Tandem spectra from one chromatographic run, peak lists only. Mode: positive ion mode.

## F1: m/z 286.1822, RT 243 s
{"msms": [[286.180, 100], [159.067, 51], [184.072, 41], [175.063, 41], [198.093, 39], [172.074, 31], [183.068, 16], [185.079, 15], [146.057, 14], [188.071, 14], [162.054, 13], [158.060, 11], [240.138, 11], [176.069, 11], [199.096, 10], [160.079, 10], [212.110, 9], [202.093, 9], [156.082, 8], [284.202, 8], [186.073, 6], [173.081, 6], [242.154, 6], [130.061, 6], [187.067, 6], [200.075, 6], [174.062, 5], [144.044, 5]]}

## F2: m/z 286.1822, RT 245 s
{"msms": [[286.180, 100], [159.067, 62], [198.092, 45], [184.075, 38], [172.075, 22], [175.064, 14], [162.053, 14], [284.205, 12], [185.083, 11], [183.069, 11], [158.060, 10], [176.071, 9], [160.074, 8], [146.059, 8], [240.139, 8], [212.107, 8], [186.078, 7], [226.126, 7], [202.084, 6], [199.091, 6], [188.069, 6], [270.185, 5], [180.083, 5], [156.078, 4], [174.050, 4], [171.065, 4], [116.049, 3], [244.167, 3]]}

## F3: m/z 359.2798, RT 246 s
{"msms": [[260.162, 100], [153.122, 11], [200.132, 7], [175.059, 6], [186.051, 5], [220.066, 5], [261.161, 5], [176.068, 4], [184.005, 4], [258.152, 4], [235.084, 3]]}

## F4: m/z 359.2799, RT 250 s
{"msms": [[260.165, 100], [261.166, 18], [175.063, 11], [242.949, 4], [135.115, 3], [134.057, 3], [145.018, 3], [262.167, 3], [170.123, 3], [264.780, 2], [325.005, 2], [190.081, 2], [222.104, 2], [258.183, 2], [259.188, 2], [188.066, 2]]}

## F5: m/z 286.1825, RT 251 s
{"msms": [[286.182, 100], [159.068, 52], [198.092, 38], [184.077, 36], [175.064, 18], [172.077, 18], [162.055, 16], [183.068, 14], [158.059, 12], [185.081, 10], [199.096, 10], [188.071, 10], [200.075, 8], [174.053, 7], [284.200, 7], [240.136, 6], [160.073, 6], [176.066, 6], [146.060, 6], [202.083, 6], [226.121, 6], [156.081, 5], [201.076, 5], [212.109, 4], [268.168, 4], [197.082, 3], [144.043, 3], [173.083, 3]]}

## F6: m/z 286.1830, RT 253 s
{"msms": [[286.182, 100], [159.068, 86], [198.092, 55], [184.076, 47], [175.063, 32], [172.076, 30], [162.055, 30], [158.060, 21], [183.068, 17], [160.076, 16], [185.078, 15], [199.096, 14], [284.198, 12], [212.104, 12], [176.069, 11], [240.137, 10], [226.119, 9], [188.073, 9], [130.063, 8], [174.054, 7], [146.062, 7], [186.072, 5], [202.088, 5], [156.078, 4], [189.077, 4], [173.082, 4], [196.073, 4], [268.171, 4]]}

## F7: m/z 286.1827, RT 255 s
{"msms": [[286.180, 100], [159.067, 83], [198.091, 35], [172.074, 34], [175.064, 29], [184.076, 29], [162.055, 21], [186.082, 15], [158.060, 14], [284.201, 13], [160.072, 10], [188.068, 10], [185.080, 10], [199.096, 10], [183.067, 10], [174.055, 8], [146.059, 6], [212.106, 6], [156.076, 5], [147.065, 5], [173.079, 5], [145.050, 5], [240.132, 5], [176.067, 5], [202.085, 4], [197.079, 4], [144.048, 3], [170.058, 3]]}

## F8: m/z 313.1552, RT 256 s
{"msms": [[184.072, 100], [159.068, 65], [172.074, 49], [175.063, 31], [200.074, 26], [198.097, 24], [228.090, 23], [188.069, 22], [174.052, 21], [132.042, 19], [146.060, 19], [185.082, 19], [202.085, 19], [173.084, 18], [130.065, 18], [144.037, 18], [160.078, 18], [224.103, 18], [297.188, 17], [186.094, 16], [230.112, 16], [172.140, 15], [178.049, 14], [201.089, 14], [284.144, 14], [161.083, 14], [199.105, 14], [176.071, 12]]}

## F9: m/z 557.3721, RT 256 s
{"msms": [[270.187, 100], [286.183, 79], [272.200, 70], [288.194, 44], [271.190, 22], [273.205, 16], [287.182, 14], [298.217, 11], [185.087, 8], [274.207, 8], [186.086, 7], [229.150, 7], [198.090, 7], [263.132, 6], [271.050, 6], [296.174, 6], [295.177, 6], [326.143, 5], [199.096, 5], [158.056, 5], [255.190, 5], [284.199, 5], [289.196, 4], [300.197, 4], [353.097, 4], [259.156, 4], [285.198, 4], [204.794, 4]]}

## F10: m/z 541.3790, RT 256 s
{"msms": [[270.185, 100], [272.201, 61], [273.203, 19], [271.189, 19], [286.178, 10], [284.194, 4], [308.140, 4], [258.148, 3], [287.187, 3], [198.094, 3], [362.175, 3], [159.091, 2], [196.113, 2], [288.989, 2], [270.329, 2], [275.190, 2], [210.221, 2], [288.206, 2], [268.908, 1], [280.129, 1]]}

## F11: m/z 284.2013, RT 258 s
{"msms": [[198.091, 100], [184.076, 79], [159.067, 65], [158.059, 36], [172.074, 34], [284.201, 29], [160.073, 29], [175.062, 25], [186.059, 25], [174.053, 25], [183.067, 24], [185.087, 20], [212.105, 19], [188.069, 18], [162.056, 17], [199.097, 14], [202.083, 13], [268.170, 11], [240.137, 10], [196.075, 9], [144.048, 9], [146.058, 9], [173.082, 8], [226.121, 8], [130.068, 7], [200.070, 6], [156.079, 6], [147.059, 6]]}

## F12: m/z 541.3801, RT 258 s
{"msms": [[270.185, 100], [272.201, 57], [271.188, 31], [286.179, 11], [273.204, 10], [395.466, 3], [172.068, 3], [255.159, 3], [396.481, 3], [159.067, 2], [270.281, 2], [187.087, 2], [259.156, 2], [433.945, 2], [268.172, 2], [269.173, 2], [349.335, 2], [355.257, 2], [198.099, 2], [377.237, 2], [287.182, 2], [151.106, 2], [269.974, 2], [184.088, 1], [185.083, 1]]}

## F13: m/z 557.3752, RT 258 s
{"msms": [[270.186, 100], [272.200, 93], [286.180, 66], [288.196, 57], [271.187, 21], [289.197, 10], [284.201, 9], [185.078, 8], [287.184, 8], [304.114, 8], [273.209, 6], [400.987, 6], [299.221, 5], [296.213, 5], [285.198, 5], [200.105, 4], [298.222, 4], [484.144, 4], [172.071, 4], [199.106, 4], [374.074, 4], [263.132, 4], [368.400, 4], [140.041, 4], [300.192, 3], [171.071, 3], [160.082, 3], [270.819, 3]]}

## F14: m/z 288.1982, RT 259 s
{"msms": [[288.197, 100], [286.182, 37], [159.067, 36], [198.092, 19], [184.075, 15], [175.062, 15], [172.074, 13], [162.054, 12], [186.082, 8], [158.060, 7], [160.072, 5], [199.095, 5], [185.081, 5], [183.066, 5], [188.071, 4], [176.068, 3], [156.082, 3], [212.104, 3], [187.089, 3], [174.057, 3], [240.137, 2], [214.123, 2], [146.059, 2], [200.103, 2], [147.066, 2], [173.078, 2], [170.062, 1], [145.050, 1]]}

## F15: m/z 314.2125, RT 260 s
{"msms": [[314.212, 100], [159.068, 76], [172.074, 45], [158.058, 40], [175.063, 38], [184.077, 38], [196.073, 33], [188.077, 28], [298.222, 28], [312.205, 23], [296.199, 22], [222.085, 20], [198.097, 17], [132.042, 16], [173.082, 16], [185.071, 14], [156.083, 14], [297.240, 13], [162.048, 12], [203.088, 12], [214.114, 12], [160.070, 12], [199.106, 12], [296.317, 12], [247.079, 11], [146.048, 11], [154.127, 11], [174.092, 10]]}

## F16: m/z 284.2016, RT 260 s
{"msms": [[198.092, 100], [184.074, 83], [159.067, 58], [185.082, 30], [183.067, 27], [172.076, 24], [158.059, 22], [186.058, 20], [212.107, 20], [162.054, 18], [226.124, 16], [240.136, 15], [284.200, 15], [156.082, 12], [175.060, 12], [174.054, 11], [199.097, 11], [254.154, 7], [160.075, 6], [146.057, 5], [188.073, 5], [176.070, 5], [170.060, 5], [196.075, 4], [129.071, 4], [227.126, 4], [171.063, 3], [268.171, 3]]}

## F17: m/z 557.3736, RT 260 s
{"msms": [[270.186, 100], [286.180, 91], [272.199, 80], [288.195, 64], [271.192, 28], [287.189, 25], [289.199, 18], [273.204, 6], [284.204, 6], [159.068, 5], [186.090, 5], [184.230, 5], [437.192, 4], [158.064, 4], [198.091, 4], [285.005, 4], [160.074, 4], [172.074, 4], [162.056, 3], [212.111, 3], [299.210, 3], [403.301, 3], [271.107, 3], [342.105, 3], [285.203, 3], [284.091, 3], [298.214, 3], [147.067, 3]]}

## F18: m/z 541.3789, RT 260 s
{"msms": [[270.186, 100], [272.201, 51], [271.188, 26], [273.204, 8], [286.181, 7], [185.087, 3], [184.077, 3], [215.111, 2], [159.071, 2], [259.146, 2], [268.757, 2], [451.488, 2], [283.189, 2], [287.168, 2], [273.308, 1], [186.095, 1], [198.091, 1], [523.266, 1], [270.723, 1]]}

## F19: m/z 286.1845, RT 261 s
{"msms": [[286.182, 100], [198.092, 57], [184.075, 50], [159.068, 36], [172.076, 16], [183.068, 15], [199.096, 13], [175.063, 12], [158.061, 12], [162.055, 11], [185.081, 11], [160.073, 8], [174.055, 7], [226.122, 7], [186.067, 7], [212.108, 7], [240.139, 6], [188.070, 4], [176.070, 4], [146.061, 4], [156.081, 4], [130.066, 4], [268.167, 4], [202.087, 3], [196.075, 3], [145.051, 3], [173.081, 3], [170.062, 3]]}

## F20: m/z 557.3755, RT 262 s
{"msms": [[270.186, 100], [286.180, 99], [272.201, 44], [288.195, 20], [287.186, 14], [273.204, 10], [271.187, 10], [159.066, 6], [289.197, 6], [284.206, 5], [174.053, 3], [185.075, 2], [269.886, 2], [160.069, 2], [162.051, 2], [242.144, 2], [200.105, 2], [268.193, 2], [446.127, 2], [549.886, 2], [211.962, 2], [184.074, 2], [198.097, 2], [222.066, 2], [212.111, 1], [286.304, 1], [274.007, 1], [186.060, 1]]}

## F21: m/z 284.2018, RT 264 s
{"msms": [[198.090, 100], [159.068, 72], [284.202, 55], [184.077, 53], [186.055, 49], [175.059, 29], [158.059, 28], [146.061, 24], [183.067, 23], [172.076, 23], [162.058, 22], [188.068, 21], [174.052, 20], [185.080, 20], [160.071, 17], [240.140, 11], [147.068, 11], [202.085, 11], [144.043, 10], [176.068, 10], [199.097, 10], [210.087, 8], [212.110, 7], [173.079, 7], [200.072, 7], [156.077, 7], [171.070, 6], [140.147, 6]]}

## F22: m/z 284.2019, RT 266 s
{"msms": [[284.201, 100], [159.065, 58], [186.056, 57], [175.064, 44], [198.091, 32], [172.078, 22], [184.077, 19], [188.065, 17], [174.059, 16], [147.067, 13], [160.071, 13], [185.086, 11], [146.060, 10], [200.074, 10], [202.085, 9], [212.108, 9], [199.091, 7], [130.059, 6], [158.064, 6], [176.072, 6], [240.146, 6], [210.088, 5], [189.072, 5], [201.077, 5], [168.081, 4], [173.076, 4], [162.059, 4], [117.061, 4]]}

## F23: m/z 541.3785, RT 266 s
{"msms": [[270.187, 100], [272.202, 32], [271.189, 17], [273.202, 5], [185.086, 3], [186.081, 1], [172.078, 1]]}

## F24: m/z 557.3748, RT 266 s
{"msms": [[270.186, 100], [272.199, 45], [288.196, 43], [271.189, 22], [284.200, 21], [285.206, 8], [289.203, 8], [286.181, 7], [273.204, 7], [172.082, 4], [367.765, 3], [228.119, 3], [159.067, 3], [298.212, 3], [287.178, 2], [299.210, 2], [158.072, 2], [271.920, 2], [290.210, 2], [144.045, 2], [292.151, 2], [495.189, 2], [186.086, 2], [200.114, 2], [215.101, 2]]}

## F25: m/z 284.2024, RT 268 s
{"msms": [[284.202, 100], [159.068, 55], [186.059, 35], [172.075, 34], [175.060, 34], [198.090, 30], [160.072, 25], [184.075, 17], [176.070, 10], [200.081, 10], [174.055, 10], [188.072, 8], [146.063, 8], [147.067, 7], [162.055, 6], [201.081, 5], [199.096, 5], [202.094, 5], [183.059, 5], [185.081, 4], [158.060, 4], [144.052, 4], [228.142, 4], [258.213, 3], [128.052, 3], [173.086, 3], [130.068, 3], [181.076, 3]]}

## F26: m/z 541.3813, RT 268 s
{"msms": [[272.203, 100], [270.186, 73], [271.188, 10], [273.205, 10], [185.083, 2], [186.093, 1]]}

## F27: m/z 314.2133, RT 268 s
{"msms": [[314.210, 100], [172.074, 38], [198.093, 28], [159.069, 27], [176.073, 21], [158.058, 16], [160.069, 13], [184.072, 13], [186.056, 11], [162.054, 11], [156.076, 11], [189.071, 11], [196.068, 10], [185.080, 9], [210.091, 9], [296.201, 9], [188.070, 8], [254.156, 8], [312.199, 8], [297.198, 7], [130.065, 7], [240.134, 7], [224.100, 7], [173.081, 7], [174.057, 6], [259.218, 6], [263.112, 6], [245.118, 5]]}

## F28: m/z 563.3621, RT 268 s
{"msms": [[272.197, 100], [288.195, 63], [273.204, 60], [294.185, 49], [292.172, 40], [289.199, 37], [274.197, 23], [296.196, 12], [293.165, 12], [270.194, 10], [291.149, 8], [179.083, 7], [159.075, 7], [276.153, 7], [333.179, 6], [295.182, 5], [273.089, 5], [298.240, 5]]}

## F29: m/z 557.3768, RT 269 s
{"msms": [[272.201, 100], [288.195, 64], [270.184, 58], [273.201, 16], [284.202, 14], [271.186, 13], [286.181, 12], [287.182, 7], [289.203, 5], [515.956, 4], [228.890, 3], [162.051, 3], [159.099, 3], [290.193, 3], [146.056, 2], [176.068, 2], [172.073, 2], [288.839, 2], [292.205, 2], [242.163, 2], [170.064, 2], [508.224, 1], [527.179, 1], [270.091, 1], [273.008, 1]]}

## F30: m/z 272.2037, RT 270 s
{"msms": [[272.202, 100], [159.068, 33], [270.186, 27], [184.076, 24], [172.075, 21], [185.083, 11], [173.080, 5], [186.089, 5], [160.071, 4], [168.080, 3], [198.093, 2], [175.060, 2], [188.074, 1], [158.060, 1], [145.054, 1], [130.065, 1], [183.071, 1], [169.086, 1], [187.093, 1]]}

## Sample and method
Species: Pseudomonas aeruginosa
MS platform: microTOF LC
Genotype: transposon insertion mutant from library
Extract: ethyl acetate/methanol
Strain: PA14
Title: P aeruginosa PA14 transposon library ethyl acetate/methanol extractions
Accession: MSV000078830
